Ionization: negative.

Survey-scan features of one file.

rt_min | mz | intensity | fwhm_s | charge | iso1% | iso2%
17.42 | 1073.765 | 2.2e1 | 4 | - | - | -
17.42 | 202.856 | 1.3e1 | 5 | - | - | -
17.43 | 714.496 | 3.9e1 | 5 | - | - | -
17.43 | 485.276 | 3.5e1 | 4 | - | - | -
17.43 | 793.512 | 3.5e1 | 3 | - | - | -
17.43 | 767.609 | 3.5e1 | 7 | - | - | -
17.43 | 1122.832 | 2.3e1 | 3 | - | - | -
17.43 | 949.671 | 2.3e1 | 9 | - | - | -
17.44 | 667.512 | 4.2e1 | 6 | - | - | -
17.44 | 831.573 | 3.2e1 | 3 | - | - | -
17.44 | 728.522 | 3.0e1 | 5 | - | - | -
17.44 | 505.334 | 2.7e1 | 3 | - | - | -
17.44 | 925.230 | 2.1e1 | 8 | - | - | -
17.44 | 896.690 | 1.6e1 | 3 | - | - | -
17.44 | 1123.853 | 1.2e1 | 6 | - | - | -
17.44 | 655.500 | 4.2e1 | 6 | - | - | -
17.44 | 1051.805 | 2.5e1 | 4 | - | - | -
17.44 | 1092.783 | 2.3e1 | 3 | - | - | -
17.44 | 743.497 | 2.1e1 | 3 | - | - | -
17.45 | 953.655 | 2.1e1 | 4 | - | - | -
17.45 | 1036.745 | 2.0e1 | 6 | - | - | -
17.46 | 1065.782 | 4.1e1 | 6 | - | - | -
17.46 | 667.499 | 3.7e1 | 7 | - | - | -
17.47 | 695.542 | 4.9e1 | 6 | - | - | -
17.47 | 1131.818 | 2.1e1 | 5 | - | - | -
17.47 | 938.709 | 2.1e1 | 4 | - | - | -
17.47 | 861.604 | 2.0e1 | 3 | - | - | -
17.48 | 810.487 | 4.2e1 | 3 | - | - | -
17.48 | 1050.777 | 3.3e1 | 5 | - | - | -
17.48 | 1086.774 | 1.9e1 | 7 | - | - | -
17.48 | 574.430 | 9.1e0 | 4 | - | - | -
17.49 | 201.853 | 2.8e1 | 5 | - | - | -
17.49 | 1103.800 | 2.5e1 | 7 | - | - | -
17.50 | 132.901 | 3.1e1 | 7 | - | - | -
17.50 | 349.233 | 2.8e1 | 4 | - | - | -
17.50 | 406.274 | 2.6e1 | 3 | - | - | -
17.50 | 791.580 | 2.4e1 | 8 | - | - | -
17.50 | 1139.781 | 2.4e1 | 3 | - | - | -
17.50 | 1162.836 | 2.3e1 | 4 | - | - | -
17.50 | 1008.723 | 2.5e1 | 4 | - | - | -
17.50 | 1046.748 | 1.5e1 | 7 | - | - | -
17.50 | 1089.789 | 1.5e1 | 5 | - | - | -
17.51 | 485.271 | 3.5e1 | 4 | - | - | -
17.51 | 904.680 | 3.4e1 | 11 | - | - | -
17.51 | 945.679 | 3.0e1 | 3 | - | - | -
17.51 | 1091.817 | 2.8e1 | 5 | - | - | -
17.51 | 1013.736 | 1.9e1 | 7 | - | - | -
17.51 | 956.723 | 1.8e1 | 5 | - | - | -
17.51 | 1073.783 | 1.8e1 | 4 | - | - | -
17.51 | 947.705 | 1.5e1 | 5 | - | - | -
17.52 | 923.700 | 4.4e1 | 5 | - | - | -
17.52 | 831.612 | 4.1e1 | 9 | - | - | -
17.52 | 395.250 | 2.0e1 | 4 | - | - | -
17.52 | 1151.831 | 1.5e1 | 4 | - | - | -
17.52 | 601.448 | 1.3e1 | 4 | - | - | -
17.53 | 1119.817 | 5.0e1 | 8 | - | - | -
17.53 | 527.431 | 3.3e1 | 4 | - | - | -
17.53 | 1139.827 | 2.5e1 | 3 | - | - | -
17.53 | 1025.785 | 1.9e1 | 4 | - | - | -
17.53 | 325.186 | 1.6e1 | 9 | - | - | -
17.53 | 409.264 | 1.3e1 | 3 | - | - | -
17.54 | 117.921 | 5.2e1 | 6 | - | - | -
17.54 | 218.824 | 2.7e1 | 3 | - | - | -
17.54 | 153.869 | 1.9e1 | 4 | - | - | -
17.54 | 898.696 | 1.4e1 | 3 | - | - | -
17.55 | 1108.822 | 4.1e1 | 6 | - | - | -
17.55 | 527.441 | 3.6e1 | 11 | - | - | -
17.55 | 846.617 | 3.1e1 | 3 | - | - | -
17.55 | 993.708 | 2.8e1 | 5 | - | - | -
17.55 | 1079.769 | 2.7e1 | 9 | - | - | -
17.55 | 943.692 | 3.3e1 | 6 | - | - | -
17.55 | 925.676 | 2.9e1 | 5 | - | - | -
17.55 | 801.604 | 2.5e1 | 6 | - | - | -
17.55 | 1009.721 | 2.3e1 | 4 | - | - | -
17.55 | 1118.839 | 2.2e1 | 7 | - | - | -
17.55 | 713.168 | 1.8e1 | 7 | - | - | -
17.56 | 925.215 | 1.9e1 | 4 | - | - | -
17.56 | 593.456 | 1.6e1 | 4 | - | - | -
17.57 | 1119.833 | 5.2e1 | 9 | - | - | -
17.57 | 573.435 | 5.0e1 | 6 | - | - | -
17.57 | 787.560 | 4.8e1 | 5 | - | - | -
17.57 | 701.495 | 3.1e1 | 8 | - | - | -
17.57 | 1103.815 | 2.6e1 | 4 | - | - | -
17.57 | 932.672 | 2.5e1 | 8 | - | - | -
17.57 | 639.452 | 1.4e1 | 5 | - | - | -
17.58 | 845.612 | 4.7e1 | 10 | - | - | -
17.58 | 613.441 | 1.9e1 | 4 | - | - | -
17.58 | 973.637 | 1.5e1 | 5 | - | - | -
17.59 | 643.451 | 2.4e1 | 5 | - | - | -
17.59 | 1071.769 | 2.1e1 | 10 | - | - | -
17.59 | 745.506 | 1.7e1 | 3 | - | - | -
17.60 | 1119.833 | 5.2e1 | 9 | - | - | -
17.60 | 1147.839 | 3.2e1 | 5 | - | - | -
17.60 | 769.403 | 2.2e1 | 3 | - | - | -
17.60 | 1036.754 | 1.9e1 | 3 | - | - | -
17.60 | 1023.745 | 1.6e1 | 4 | - | - | -
17.61 | 225.796 | 5.2e1 | 5 | - | - | -
17.61 | 627.431 | 2.9e1 | 3 | - | - | -
17.62 | 349.231 | 3.6e1 | 3 | - | - | -
17.62 | 1127.783 | 2.1e1 | 4 | - | - | -
17.63 | 114.933 | 2.5e1 | 7 | - | - | -
17.63 | 1138.830 | 1.6e1 | 4 | - | - | -
17.63 | 628.446 | 1.5e1 | 7 | - | - | -
17.64 | 937.643 | 3.2e1 | 9 | - | - | -
17.64 | 236.811 | 2.8e1 | 4 | - | - | -
17.64 | 935.682 | 2.2e1 | 5 | - | - | -
17.64 | 468.328 | 1.9e1 | 3 | - | - | -
17.64 | 169.833 | 1.5e1 | 3 | - | - | -
17.65 | 479.332 | 3.9e1 | 9 | - | - | -
17.65 | 788.561 | 3.0e1 | 5 | - | - | -
17.65 | 847.601 | 2.9e1 | 4 | - | - | -
17.65 | 977.699 | 2.7e1 | 4 | - | - | -
17.65 | 235.815 | 2.4e1 | 5 | - | - | -
17.65 | 1163.823 | 1.9e1 | 6 | - | - | -
17.66 | 195.811 | 5.1e1 | 5 | - | - | -
17.66 | 1078.785 | 3.5e1 | 9 | - | - | -
17.66 | 927.686 | 2.8e1 | 4 | - | - | -
17.66 | 765.610 | 2.7e1 | 6 | - | - | -
17.66 | 939.648 | 2.5e1 | 3 | - | - | -
17.66 | 807.642 | 2.1e1 | 5 | - | - | -
17.66 | 720.570 | 1.9e1 | 6 | - | - | -
17.66 | 862.590 | 1.8e1 | 5 | - | - | -
17.66 | 102.935 | 1.7e1 | 7 | - | - | -
17.66 | 236.815 | 2.8e1 | 4 | - | - | -
17.66 | 218.822 | 2.6e1 | 5 | - | - | -
17.66 | 890.678 | 2.0e1 | 4 | - | - | -
17.66 | 164.840 | 1.6e1 | 7 | - | - | -
17.66 | 1141.793 | 1.4e1 | 4 | - | - | -
17.67 | 1156.805 | 2.9e1 | 11 | - | - | -
17.67 | 905.695 | 2.6e1 | 4 | - | - | -
17.67 | 741.489 | 2.4e1 | 5 | - | - | -
17.67 | 1092.812 | 2.3e1 | 2 | - | - | -
17.67 | 767.623 | 2.3e1 | 6 | - | - | -
17.67 | 1153.835 | 1.5e1 | 4 | - | - | -
17.68 | 720.460 | 5.4e1 | 3 | - | - | -
17.68 | 1149.816 | 3.7e1 | 6 | - | - | -
17.68 | 860.597 | 3.2e1 | 4 | - | - | -
17.68 | 941.718 | 2.6e1 | 7 | - | - | -
17.69 | 1047.781 | 1.7e1 | 6 | - | - | -
17.69 | 581.449 | 1.7e1 | 6 | - | - | -
17.70 | 797.399 | 4.9e1 | 6 | 1 | 64 | -
17.70 | 195.810 | 4.3e1 | 7 | - | - | -
17.70 | 1049.791 | 3.1e1 | 4 | - | - | -
17.70 | 1176.805 | 2.5e1 | 4 | - | - | -
17.70 | 921.657 | 2.1e1 | 6 | - | - | -
17.70 | 1172.812 | 2.0e1 | 5 | - | - | -
17.70 | 125.926 | 1.8e1 | 5 | - | - | -
17.71 | 711.515 | 4.4e1 | 6 | - | - | -
17.71 | 629.446 | 3.9e1 | 7 | - | - | -
17.71 | 614.431 | 3.6e1 | 3 | - | - | -
17.71 | 437.331 | 2.4e1 | 4 | - | - | -
17.71 | 1051.787 | 2.0e1 | 3 | - | - | -
17.71 | 1009.724 | 1.9e1 | 4 | - | - | -
17.72 | 904.692 | 4.0e1 | 7 | - | - | -
17.72 | 1005.741 | 2.9e1 | 10 | - | - | -
17.72 | 293.172 | 2.4e1 | 6 | - | - | -
17.72 | 1103.817 | 2.0e1 | 5 | - | - | -
17.72 | 1149.850 | 3.3e1 | 4 | - | - | -
17.72 | 846.612 | 3.0e1 | 3 | - | - | -
17.72 | 1150.836 | 2.9e1 | 5 | - | - | -
17.72 | 898.676 | 2.2e1 | 4 | - | - | -
17.73 | 923.692 | 4.9e1 | 5 | 1 | 71 | -
17.73 | 485.275 | 4.7e1 | 4 | - | - | -
17.73 | 1131.853 | 2.9e1 | 5 | - | - | -
17.73 | 1073.769 | 2.5e1 | 4 | - | - | -
17.73 | 941.680 | 2.4e1 | 6 | - | - | -
17.73 | 726.574 | 2.1e1 | 5 | - | - | -
17.73 | 925.232 | 1.9e1 | 11 | - | - | -
17.74 | 1119.831 | 5.0e1 | 5 | - | - | -
17.74 | 482.332 | 2.6e1 | 6 | - | - | -
17.74 | 979.755 | 2.0e1 | 3 | - | - | -
17.74 | 1071.777 | 1.8e1 | 4 | - | - | -
17.75 | 655.498 | 5.4e1 | 6 | - | - | -
17.75 | 573.431 | 5.0e1 | 6 | - | - | -
17.75 | 1121.845 | 4.1e1 | 6 | - | - | -
17.75 | 943.697 | 3.4e1 | 5 | - | - | -
17.75 | 1155.818 | 2.7e1 | 5 | - | - | -
17.75 | 955.724 | 2.4e1 | 7 | - | - | -
17.76 | 931.679 | 4.8e1 | 8 | - | - | -
17.76 | 223.800 | 3.9e1 | 5 | - | - | -
17.76 | 899.650 | 3.7e1 | 7 | - | - | -
17.76 | 199.802 | 3.6e1 | 9 | - | - | -
17.76 | 686.501 | 3.6e1 | 5 | - | - | -
17.76 | 925.690 | 3.3e1 | 6 | - | - | -
17.76 | 1117.813 | 3.3e1 | 6 | 1 | 77 | -
17.76 | 643.438 | 3.1e1 | 5 | - | - | -
17.76 | 1148.837 | 2.8e1 | 12 | - | - | -
17.77 | 495.319 | 4.2e1 | 3 | - | - | -
17.77 | 1092.796 | 3.2e1 | 5 | - | - | -
17.77 | 1065.790 | 3.7e1 | 8 | - | - | -
17.77 | 805.601 | 3.4e1 | 4 | - | - | -
17.77 | 910.689 | 2.9e1 | 6 | - | - | -
17.78 | 719.461 | 3.9e1 | 2 | - | - | -
17.78 | 799.573 | 3.4e1 | 8 | - | - | -
17.78 | 834.640 | 1.7e1 | 6 | - | - | -
17.79 | 1137.844 | 3.0e1 | 4 | - | - | -
17.79 | 1019.746 | 2.2e1 | 4 | - | - | -
17.82 | 667.504 | 4.5e1 | 4 | - | - | -
17.84 | 117.929 | 5.0e1 | 5 | - | - | -
17.84 | 358.714 | 4.4e1 | 2 | - | - | -
